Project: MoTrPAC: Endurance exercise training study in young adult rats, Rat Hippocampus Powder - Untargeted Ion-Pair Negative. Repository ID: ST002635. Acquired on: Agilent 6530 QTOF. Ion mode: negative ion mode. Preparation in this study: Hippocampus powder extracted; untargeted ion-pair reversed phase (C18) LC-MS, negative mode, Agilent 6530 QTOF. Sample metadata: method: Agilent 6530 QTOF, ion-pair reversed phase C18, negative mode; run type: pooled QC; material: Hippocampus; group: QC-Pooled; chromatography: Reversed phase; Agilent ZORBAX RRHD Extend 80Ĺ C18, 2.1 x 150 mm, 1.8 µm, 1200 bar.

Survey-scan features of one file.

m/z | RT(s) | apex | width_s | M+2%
911.763 | 872 | 3.3e3 | 9 | -
741.808 | 872 | 2.9e3 | 9 | -
996.741 | 872 | 2.6e3 | 9 | -
1166.696 | 872 | 2.4e3 | 10 | -
826.787 | 872 | 2.3e3 | 16 | -
1081.716 | 872 | 2.2e3 | 10 | -
1104.042 | 872 | 1.7e3 | 23 | -
468.283 | 872 | 1.6e3 | 23 | -
1196.059 | 872 | 1.5e3 | 8 | -
1006.017 | 872 | 1.5e3 | 26 | -
994.027 | 872 | 1.4e3 | 18 | -
401.899 | 872 | 1.4e3 | 16 | -
1086.047 | 872 | 1.4e3 | 12 | -
970.033 | 872 | 1.3e3 | 14 | -
1110.040 | 872 | 1.3e3 | 14 | -
953.034 | 872 | 1.3e3 | 21 | -
1058.047 | 872 | 1.2e3 | 9 | -
1191.016 | 872 | 1.1e3 | 8 | -
1081.031 | 872 | 9.6e2 | 16 | -
1055.031 | 872 | 9.2e2 | 10 | -
1005.034 | 872 | 8.6e2 | 13 | -
656.831 | 874 | 2.5e3 | 14 | -
982.024 | 874 | 1.7e3 | 20 | -
1038.034 | 874 | 1.7e3 | 6 | -
1189.033 | 874 | 1.6e3 | 11 | -
1046.036 | 874 | 1.6e3 | 12 | -
571.854 | 874 | 1.5e3 | 12 | -
1106.037 | 874 | 1.3e3 | 18 | -
976.028 | 874 | 1.3e3 | 21 | -
1008.035 | 874 | 1.2e3 | 14 | -
1193.041 | 874 | 1.2e3 | 18 | -
1137.032 | 874 | 9.9e2 | 10 | -
482.303 | 875 | 2.4e3 | 6 | -
309.174 | 875 | 1.8e3 | 10 | -
1130.048 | 875 | 1.5e3 | 15 | -
1034.032 | 875 | 1.1e3 | 12 | -
990.992 | 876 | 3.5e3 | 10 | -
130.944 | 876 | 2.5e3 | 26 | -
652.083 | 876 | 2.2e3 | 10 | -
986.237 | 876 | 1.4e3 | 9 | -
1178.035 | 876 | 1.4e3 | 7 | -
1116.041 | 876 | 1.3e3 | 11 | -
1198.055 | 876 | 1.3e3 | 14 | -
992.022 | 876 | 1.3e3 | 28 | -
970.016 | 876 | 1.2e3 | 26 | -
112.986 | 876 | 1.1e3 | 19 | -
754.523 | 876 | 1.0e3 | 7 | -
631.308 | 876 | 9.7e2 | 6 | -
950.022 | 876 | 9.6e2 | 16 | -
934.023 | 876 | 8.8e2 | 11 | -
1160.948 | 877 | 2.7e3 | 11 | -
810.600 | 877 | 2.5e3 | 26 | -
1070.212 | 877 | 2.3e3 | 10 | -
1155.190 | 877 | 2.1e3 | 9 | -
586.327 | 877 | 2.0e3 | 20 | -
475.175 | 877 | 1.9e3 | 10 | -
767.450 | 877 | 1.8e3 | 7 | -
518.271 | 877 | 1.8e3 | 9 | -
1070.029 | 877 | 1.7e3 | 9 | 86
574.313 | 877 | 1.7e3 | 8 | -
563.126 | 877 | 1.6e3 | 8 | -
1098.037 | 877 | 1.6e3 | 17 | -
816.285 | 877 | 1.5e3 | 8 | -
1108.031 | 877 | 1.5e3 | 10 | -
1160.043 | 877 | 1.5e3 | 9 | -
374.163 | 877 | 1.4e3 | 9 | -
571.292 | 877 | 1.4e3 | 8 | -
551.321 | 877 | 1.3e3 | 23 | -
1123.010 | 877 | 1.2e3 | 4 | -
688.225 | 877 | 1.1e3 | 10 | -
607.379 | 877 | 1.1e3 | 10 | -
998.027 | 877 | 1.1e3 | 12 | -
773.202 | 877 | 1.1e3 | 6 | -
132.924 | 877 | 9.4e2 | 16 | -
1121.026 | 877 | 9.2e2 | 9 | -
1062.025 | 878 | 1.3e3 | 15 | -
1169.028 | 878 | 1.1e3 | 11 | -
1103.037 | 878 | 9.5e2 | 6 | -
745.470 | 879 | 3.1e3 | 7 | -
1075.974 | 879 | 2.9e3 | 8 | -
227.202 | 879 | 2.8e3 | 8 | -
505.348 | 879 | 1.4e3 | 6 | -
1192.042 | 879 | 1.3e3 | 10 | -
1163.040 | 879 | 1.2e3 | 12 | -
1159.042 | 879 | 1.1e3 | 6 | -
1065.017 | 879 | 9.4e2 | 18 | -
815.281 | 880 | 3.7e3 | 9 | -
900.259 | 880 | 3.7e3 | 9 | 34
557.428 | 880 | 3.0e3 | 7 | -
985.236 | 880 | 2.8e3 | 9 | -
302.169 | 880 | 2.7e3 | 5 | -
824.556 | 880 | 2.3e3 | 8 | -
506.206 | 880 | 2.0e3 | 4 | -
554.455 | 880 | 1.6e3 | 7 | -
560.152 | 880 | 1.4e3 | 12 | -
565.333 | 880 | 1.3e3 | 10 | -
557.179 | 880 | 1.1e3 | 9 | -
1082.026 | 880 | 1.1e3 | 9 | -
882.617 | 880 | 1.1e3 | 19 | -
1079.024 | 880 | 1.0e3 | 8 | -
653.080 | 880 | 9.8e2 | 8 | -
515.298 | 880 | 9.6e2 | 7 | -
1181.031 | 880 | 8.7e2 | 6 | -
734.411 | 881 | 3.5e3 | 5 | -
478.150 | 881 | 1.8e3 | 9 | -
985.007 | 881 | 1.6e3 | 24 | -
472.004 | 881 | 1.2e3 | 22 | -
314.170 | 881 | 1.2e3 | 6 | -
1090.019 | 881 | 1.1e3 | 9 | -
811.599 | 881 | 1.1e3 | 26 | -
685.432 | 881 | 1.1e3 | 4 | -
1094.025 | 881 | 1.1e3 | 10 | -
956.007 | 881 | 9.9e2 | 8 | -
1068.026 | 881 | 9.7e2 | 7 | -
1010.024 | 881 | 9.5e2 | 19 | -
1056.025 | 881 | 9.2e2 | 12 | -
1167.030 | 881 | 8.8e2 | 12 | -
481.258 | 882 | 3.9e3 | 7 | -
489.365 | 882 | 2.1e3 | 19 | -
397.227 | 882 | 1.8e3 | 6 | -
390.312 | 882 | 1.3e3 | 14 | -
1180.044 | 882 | 1.0e3 | 11 | -
728.267 | 883 | 2.6e3 | 5 | -
327.194 | 883 | 2.3e3 | 10 | -
725.292 | 883 | 1.4e3 | 10 | -
526.316 | 883 | 1.2e3 | 4 | -
1168.042 | 883 | 1.1e3 | 15 | -
323.169 | 883 | 1.1e3 | 11 | -
1146.043 | 883 | 1.0e3 | 6 | -
1030.013 | 883 | 1.0e3 | 10 | -
1009.385 | 883 | 8.9e2 | 7 | -
1100.033 | 883 | 8.8e2 | 7 | -
1038.422 | 884 | 3.3e3 | 5 | -
1129.151 | 884 | 3.0e3 | 7 | -
1123.401 | 884 | 2.3e3 | 5 | -
868.273 | 884 | 1.8e3 | 5 | -
1050.015 | 884 | 1.0e3 | 12 | -
441.252 | 884 | 1.0e3 | 6 | -
1000.021 | 884 | 9.1e2 | 10 | -
783.294 | 885 | 3.4e3 | 6 | -
570.330 | 885 | 2.4e3 | 15 | -
497.317 | 885 | 1.7e3 | 10 | -
871.247 | 885 | 1.6e3 | 8 | -
880.444 | 885 | 1.6e3 | 12 | -
902.426 | 885 | 1.6e3 | 7 | -
495.333 | 885 | 1.5e3 | 13 | -
573.322 | 885 | 1.4e3 | 7 | -
787.612 | 885 | 1.3e3 | 21 | -
924.407 | 885 | 9.6e2 | 7 | -
728.639 | 885 | 8.7e2 | 10 | -
1074.017 | 885 | 8.6e2 | 14 | -
1178.024 | 885 | 8.6e2 | 10 | -
845.181 | 886 | 3.5e3 | 6 | -
930.158 | 886 | 2.5e3 | 6 | -
1015.134 | 886 | 1.9e3 | 6 | -
667.624 | 886 | 1.8e3 | 24 | -
1159.522 | 886 | 1.8e3 | 5 | -
632.281 | 886 | 1.7e3 | 19 | -
485.278 | 886 | 1.6e3 | 9 | -
865.297 | 886 | 1.4e3 | 6 | -
542.310 | 886 | 1.1e3 | 25 | -
1136.030 | 886 | 1.0e3 | 12 | -
939.424 | 886 | 9.7e2 | 7 | -
528.474 | 886 | 9.5e2 | 21 | -
1110.020 | 886 | 8.5e2 | 8 | -
672.252 | 887 | 2.4e3 | 6 | -
1137.541 | 887 | 2.2e3 | 4 | -
1100.110 | 887 | 2.2e3 | 7 | -
967.462 | 887 | 2.1e3 | 7 | -
253.217 | 887 | 2.0e3 | 7 | -
637.278 | 887 | 1.7e3 | 6 | -
946.482 | 887 | 1.5e3 | 6 | -
945.480 | 887 | 1.4e3 | 9 | -
1181.507 | 887 | 1.3e3 | 5 | -
728.594 | 887 | 1.3e3 | 40 | -
955.982 | 887 | 1.3e3 | 16 | -
655.305 | 887 | 1.1e3 | 8 | -
1146.019 | 887 | 1.0e3 | 6 | -
1137.409 | 887 | 9.9e2 | 4 | -
1079.599 | 887 | 9.4e2 | 4 | -
471.262 | 887 | 8.9e2 | 11 | -
731.622 | 888 | 2.2e3 | 13 | -
822.611 | 888 | 2.1e3 | 19 | -
894.457 | 888 | 2.1e3 | 7 | -
916.439 | 888 | 2.0e3 | 6 | -
725.227 | 888 | 1.6e3 | 6 | -
469.029 | 888 | 1.5e3 | 26 | -
541.311 | 888 | 1.1e3 | 7 | -
637.357 | 888 | 1.1e3 | 15 | -
980.153 | 888 | 1.0e3 | 9 | -
1052.439 | 888 | 1.0e3 | 8 | -
618.295 | 888 | 9.9e2 | 9 | -
895.181 | 888 | 9.8e2 | 6 | -
492.165 | 889 | 2.1e3 | 6 | -
810.207 | 889 | 1.7e3 | 5 | -
881.456 | 889 | 1.5e3 | 7 | -
558.428 | 889 | 1.4e3 | 15 | -
938.423 | 889 | 1.3e3 | 6 | -
558.294 | 889 | 1.3e3 | 14 | -
785.498 | 889 | 1.2e3 | 6 | -
